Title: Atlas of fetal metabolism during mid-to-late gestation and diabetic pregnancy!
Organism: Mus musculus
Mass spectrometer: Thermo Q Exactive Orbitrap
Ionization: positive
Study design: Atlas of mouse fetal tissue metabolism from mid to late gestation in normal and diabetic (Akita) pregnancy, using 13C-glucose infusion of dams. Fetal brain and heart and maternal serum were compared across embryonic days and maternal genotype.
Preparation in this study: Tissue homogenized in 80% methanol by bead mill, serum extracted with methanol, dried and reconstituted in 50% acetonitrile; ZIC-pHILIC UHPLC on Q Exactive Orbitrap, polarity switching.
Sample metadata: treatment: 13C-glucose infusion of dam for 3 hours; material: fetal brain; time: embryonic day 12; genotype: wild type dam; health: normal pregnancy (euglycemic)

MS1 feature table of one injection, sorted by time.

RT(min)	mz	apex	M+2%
2.40	509.183	5.8e4	-
2.40	283.153	4.3e4	-
2.46	145.069	3.8e4	-
2.46	275.105	3.6e4	-
2.51	123.057	1.2e5	-
2.51	123.018	7.6e4	-
2.51	207.124	3.5e4	-
2.51	327.007	3.4e4	-
2.56	146.980	1.4e5	-
2.56	160.096	1.3e5	-
2.56	404.326	1.2e5	-
2.56	124.052	7.4e4	-
2.56	161.092	6.8e4	-
2.56	159.112	5.9e4	-
2.56	102.055	5.1e4	-
2.56	171.137	2.4e4	-
2.62	123.020	7.7e4	-
2.62	123.059	7.4e4	-
2.62	212.015	4.1e4	-
2.62	176.128	3.3e4	-
2.62	401.246	2.7e4	-
2.62	107.070	2.6e4	-
2.62	245.266	2.6e4	-
2.62	133.079	2.0e4	-
2.67	167.092	6.6e4	-
2.67	240.142	6.5e4	-
2.67	212.176	5.0e4	-
2.67	150.058	4.7e4	-
2.67	201.112	2.4e4	-
2.72	123.040	9.3e4	-
2.72	250.093	7.3e4	-
2.72	170.092	6.4e4	-
2.72	262.023	6.3e4	-
2.72	147.076	6.0e4	-
2.72	252.143	4.7e4	-
2.72	154.049	4.7e4	-
2.72	188.091	4.4e4	-
2.72	97.040	3.1e4	-
2.72	123.061	3.0e4	-
2.72	148.033	2.7e4	-
2.72	235.117	2.4e4	-
2.72	244.117	2.1e4	-
2.72	260.148	1.7e4	-
2.77	146.027	9.8e4	-
2.77	156.102	9.7e4	-
2.77	282.327	6.6e4	-
2.77	175.050	4.0e4	-
2.77	189.123	3.7e4	-
2.77	157.097	2.9e4	-
2.77	304.299	2.9e4	-
2.77	151.086	2.2e4	-
2.77	148.096	1.7e4	-
2.82	244.263	1.4e5	-
2.82	124.039	5.3e4	-
2.82	274.175	1.8e4	-
2.87	232.165	3.8e4	-
2.87	212.081	3.3e4	-
2.87	252.108	2.8e4	-
2.87	146.165	2.5e4	-
2.87	219.133	2.3e4	-
2.87	85.028	2.2e4	-
2.87	185.092	1.3e4	-
2.93	232.144	5.1e4	-
2.93	170.081	4.9e4	-
2.93	232.061	3.4e4	-
2.93	317.148	2.6e4	-
2.93	128.953	2.3e4	-
2.93	232.138	2.0e4	-
2.93	462.189	1.8e4	-
2.98	150.055	7.1e4	-
2.98	212.011	6.2e4	-
2.98	212.116	4.1e4	-
2.98	169.060	4.0e4	-
2.98	148.133	3.7e4	-
2.98	203.102	3.5e4	-
2.98	154.061	2.7e4	-
2.98	212.070	2.3e4	-
2.98	194.048	2.3e4	-
2.98	211.143	2.2e4	-
2.98	212.136	2.2e4	-
2.98	232.131	2.1e4	-
2.98	219.018	1.6e4	-
2.98	113.071	1.6e4	-
2.98	118.123	1.4e4	-
2.98	112.076	1.4e4	-
2.98	219.047	1.3e4	-
3.03	174.112	1.4e5	-
3.03	240.101	1.1e5	-
3.03	212.062	7.7e4	-
3.03	212.105	7.1e4	-
3.03	236.072	7.1e4	-
3.03	286.102	6.3e4	-
3.03	176.091	6.3e4	-
3.03	140.034	6.1e4	-
3.03	462.150	5.5e4	-
3.03	233.151	3.4e4	-
3.03	229.081	2.5e4	-
3.03	377.144	2.2e4	-
3.03	260.160	2.1e4	-
3.03	224.091	2.0e4	-
3.03	224.185	2.0e4	-
3.03	223.107	1.9e4	-
3.03	245.058	1.8e4	-
3.03	110.060	1.7e4	-
3.03	163.050	1.5e4	-
3.09	283.103	9.7e4	-
3.09	116.071	9.0e4	-
3.09	206.080	7.1e4	-
3.09	312.129	4.1e4	-
3.09	220.132	3.3e4	-
3.09	232.191	3.2e4	-
3.09	168.101	3.2e4	-
3.09	217.179	2.6e4	-
3.09	141.113	2.2e4	-
3.09	305.123	2.1e4	-
3.09	243.137	1.7e4	-
3.09	160.060	1.5e4	-
3.09	446.166	1.4e4	-
3.09	248.112	1.3e4	-
3.14	151.061	5.6e4	-
3.14	309.325	3.8e4	-
3.14	220.100	2.7e4	-
3.14	232.247	2.5e4	-
3.14	230.084	2.0e4	-
3.14	193.001	1.6e4	-
3.14	178.986	1.5e4	-
3.14	157.122	1.4e4	-
3.19	178.053	4.4e4	-
3.19	212.074	3.5e4	-
3.19	256.117	3.1e4	-
3.19	220.096	2.7e4	-
3.19	236.112	2.0e4	-
3.19	178.035	1.6e4	-
3.19	220.135	1.6e4	-
3.24	453.186	1.5e5	-
3.24	222.121	1.1e5	-
3.24	134.081	1.1e5	-
3.24	221.115	4.7e4	-
3.24	150.112	4.4e4	-
3.24	113.035	4.1e4	-
3.24	165.086	3.7e4	-
3.24	180.101	2.9e4	-
3.24	232.113	2.2e4	-
3.24	203.110	2.0e4	-
3.24	265.175	1.6e4	-
3.24	254.101	1.3e4	-
3.30	220.108	1.1e5	-
3.30	461.209	9.2e4	-
3.30	220.155	6.9e4	-
3.30	220.079	6.8e4	-
3.30	246.113	6.3e4	-
3.30	220.204	5.8e4	-
3.30	173.080	3.0e4	-
3.30	176.037	1.3e4	-
3.35	258.073	1.2e5	-
3.35	220.029	5.9e4	-
3.35	256.058	4.0e4	-
3.35	274.164	3.1e4	-
3.35	220.103	3.1e4	-
3.35	264.081	2.9e4	-
3.35	98.023	2.1e4	-
3.35	74.061	2.0e4	-
3.35	272.116	2.0e4	-
3.35	232.058	1.9e4	-
3.35	257.112	1.5e4	-
3.35	480.230	1.4e4	-
3.35	167.106	1.2e4	-
3.35	245.117	1.2e4	-
3.35	104.043	1.1e4	-
3.35	180.044	1.1e4	-
3.40	202.107	2.0e5	-
3.40	479.190	7.1e4	-
3.40	164.066	4.0e4	-
3.40	281.294	3.9e4	-
3.40	191.048	1.8e4	-
3.40	223.125	1.3e4	-
3.40	227.211	1.2e4	-
3.46	184.096	8.5e4	-
3.46	220.152	6.1e4	-
3.46	271.113	4.2e4	-
3.46	220.073	3.6e4	-
3.46	212.053	3.2e4	-
3.46	273.120	2.9e4	-
3.46	227.102	1.6e4	-
3.46	182.102	1.5e4	-
3.46	238.179	1.5e4	-
3.46	279.092	1.1e4	-
3.51	323.180	2.1e5	-
3.51	90.055	6.9e4	-
3.51	182.056	5.0e4	-
3.51	200.091	3.8e4	-
3.51	324.090	3.2e4	-
3.51	314.090	2.6e4	-
3.51	220.162	2.3e4	-
3.51	464.204	2.0e4	-
3.51	424.184	1.3e4	-
3.51	196.096	1.3e4	-
3.56	258.108	2.0e5	-
3.56	220.082	7.1e4	-
3.56	139.050	6.5e4	-
3.56	242.112	4.4e4	-
3.56	192.086	4.4e4	-
3.56	135.075	3.7e4	-
3.56	217.081	3.5e4	-
3.56	390.222	3.2e4	-
3.56	215.102	2.2e4	-
3.56	173.092	2.2e4	-
3.56	269.100	2.1e4	-
3.56	162.997	1.9e4	-
3.56	346.160	1.8e4	-
3.56	175.107	1.7e4	-
3.56	245.112	1.7e4	-
3.56	196.063	1.5e4	-
3.56	174.127	1.1e4	-
3.62	234.982	5.5e4	-
3.62	245.149	4.7e4	-
3.62	342.201	4.1e4	-
3.62	446.069	3.4e4	-
3.62	238.070	3.3e4	-
3.62	282.073	3.3e4	-
3.62	126.066	2.5e4	-
3.62	182.048	2.5e4	-
3.62	302.137	1.9e4	-
3.62	226.106	1.4e4	-
3.62	370.232	1.4e4	-
3.67	146.081	1.7e5	-
3.67	168.032	1.3e5	-
3.67	171.076	6.1e4	-
3.67	296.088	4.6e4	-
3.67	137.059	4.6e4	-
3.67	211.996	4.2e4	-
3.67	355.171	3.1e4	-
3.67	245.095	2.5e4	-
3.67	126.022	2.1e4	-
3.67	156.065	1.9e4	-
3.67	136.056	1.8e4	-
3.67	213.052	1.7e4	-
3.67	139.042	1.7e4	-
3.67	276.125	1.5e4	-
3.67	118.068	1.4e4	-
3.67	170.039	1.3e4	-
3.67	303.132	1.2e4	-
3.67	177.054	1.1e4	-
3.67	148.087	1.1e4	-
3.67	205.118	9.9e3	-
3.72	215.138	1.4e5	-
3.72	258.169	1.1e5	-
3.72	142.086	6.0e4	-
3.72	190.014	3.7e4	-
3.72	186.075	3.6e4	-
3.72	423.083	3.4e4	-
3.72	401.101	3.1e4	-
3.72	347.148	3.0e4	-
3.72	185.059	2.9e4	-
3.72	200.164	1.9e4	-
3.72	246.144	1.5e4	-
3.72	218.127	1.2e4	-
3.78	210.133	7.0e4	-
3.78	146.117	5.7e4	-
3.78	136.021	5.3e4	-
3.78	271.273	4.2e4	-
3.78	218.102	2.8e4	-
3.78	253.092	1.8e4	-
3.78	302.304	1.8e4	-
3.78	246.097	1.3e4	-
3.83	141.065	9.8e4	-
3.83	325.153	9.0e4	-
3.83	152.037	7.0e4	-
3.83	166.077	5.3e4	-
3.83	333.175	4.5e4	-
3.83	115.087	3.3e4	-
3.83	152.056	2.3e4	-
3.83	114.063	2.2e4	-
3.83	114.070	1.9e4	-
3.83	300.288	1.6e4	-
3.83	147.084	1.4e4	-
3.83	300.120	1.3e4	-
3.88	212.013	8.0e4	-
3.88	313.174	5.6e4	-
3.88	195.087	4.5e4	-
3.88	214.050	3.3e4	-
3.88	208.063	2.6e4	-
3.88	227.124	2.6e4	-
3.88	328.138	2.0e4	-
3.88	339.140	1.3e4	-
3.94	276.180	2.0e5	14
3.94	166.028	1.2e5	-
3.94	237.086	1.0e5	-
3.94	385.195	7.7e4	-
3.94	294.154	6.7e4	-
3.94	115.063	4.6e4	-
3.94	174.076	4.6e4	-
3.94	167.075	4.4e4	-
3.94	131.049	3.6e4	-
3.94	207.113	3.4e4	-
3.94	326.145	3.2e4	-
3.94	228.268	3.1e4	-
3.94	114.070	2.8e4	-
3.94	413.122	2.8e4	-
3.94	355.092	2.7e4	-
3.94	193.133	2.5e4	-
3.94	114.035	2.2e4	-
3.94	148.133	2.2e4	-
3.94	262.192	2.1e4	-
3.94	91.054	1.8e4	-
3.99	241.154	1.9e5	-
3.99	228.231	1.6e5	-
3.99	404.217	1.0e5	-
3.99	210.050	8.0e4	-
3.99	180.032	7.7e4	-
3.99	167.083	7.2e4	-
3.99	331.164	5.9e4	-
3.99	103.054	5.6e4	-
3.99	229.154	5.4e4	-
3.99	149.059	5.4e4	-
3.99	188.068	5.1e4	-
3.99	118.065	4.7e4	-
3.99	181.052	4.6e4	-
3.99	190.086	4.0e4	-
3.99	336.191	3.5e4	-
3.99	149.080	3.1e4	-
3.99	526.217	2.5e4	-
3.99	437.168	2.4e4	-
3.99	300.174	2.1e4	-
3.99	352.122	2.1e4	-
3.99	447.357	1.8e4	-
3.99	147.112	1.7e4	-
3.99	77.038	1.7e4	-
3.99	548.294	1.5e4	-
3.99	339.344	1.5e4	-
3.99	174.127	1.1e4	-
3.99	316.136	1.1e4	-
4.05	298.113	2.1e5	-
4.05	166.031	9.4e4	-
4.05	166.095	6.5e4	-
4.05	332.169	4.5e4	-
4.05	166.056	4.1e4	-
4.05	239.102	3.2e4	-
4.05	136.048	3.0e4	-
4.05	248.063	2.4e4	-
4.05	196.080	2.2e4	-
4.05	254.122	1.9e4	-
4.05	166.050	1.9e4	-
4.05	180.086	1.7e4	-
4.10	166.107	7.0e4	-
4.10	324.128	3.3e4	-
4.10	330.058	2.2e4	-
4.10	421.136	2.2e4	-
4.10	361.138	2.0e4	-
4.10	332.144	1.5e4	-
4.15	362.085	2.2e5	-
4.15	184.117	1.5e5	-
4.15	189.073	1.1e5	-
4.15	212.086	1.0e5	-
4.15	338.340	5.3e4	-
4.15	200.128	5.2e4	-
4.15	227.138	4.9e4	-
4.15	252.124	4.4e4	-
4.15	258.080	4.0e4	-
4.15	573.172	3.6e4	-
4.15	139.098	3.2e4	-
4.15	265.138	2.7e4	-
4.15	329.083	2.5e4	-
4.15	167.037	2.2e4	-
4.15	101.060	1.7e4	-
4.15	185.092	1.7e4	-
4.15	478.145	1.4e4	-
4.15	225.134	1.2e4	-
4.21	302.124	7.7e4	-
4.21	119.070	5.9e4	-
4.21	164.037	3.2e4	-
4.21	150.076	3.2e4	-
4.21	159.062	3.0e4	-
4.21	255.134	2.1e4	-
4.21	158.096	1.6e4	-
4.21	298.166	1.6e4	-
4.21	468.242	1.5e4	-
4.21	117.066	1.3e4	-
4.27	158.081	9.9e4	-
4.27	601.332	3.9e4	-
4.27	380.190	2.8e4	-
4.27	254.139	2.7e4	-
4.27	269.073	2.6e4	-
4.32	212.105	9.7e4	-
4.32	212.059	8.0e4	-
4.32	148.096	7.1e4	-
4.32	231.107	5.4e4	-
4.32	137.026	4.8e4	-
4.32	132.080	4.5e4	-
4.32	212.052	4.1e4	-
4.32	267.133	3.0e4	-
4.32	212.138	2.7e4	-
4.32	194.048	1.7e4	-
4.38	193.094	2.1e5	-
4.38	200.237	1.2e5	-
4.38	129.102	7.7e4	-
4.38	212.074	4.2e4	-
4.38	138.043	3.6e4	-
4.38	480.160	3.0e4	-
4.38	350.143	2.9e4	-
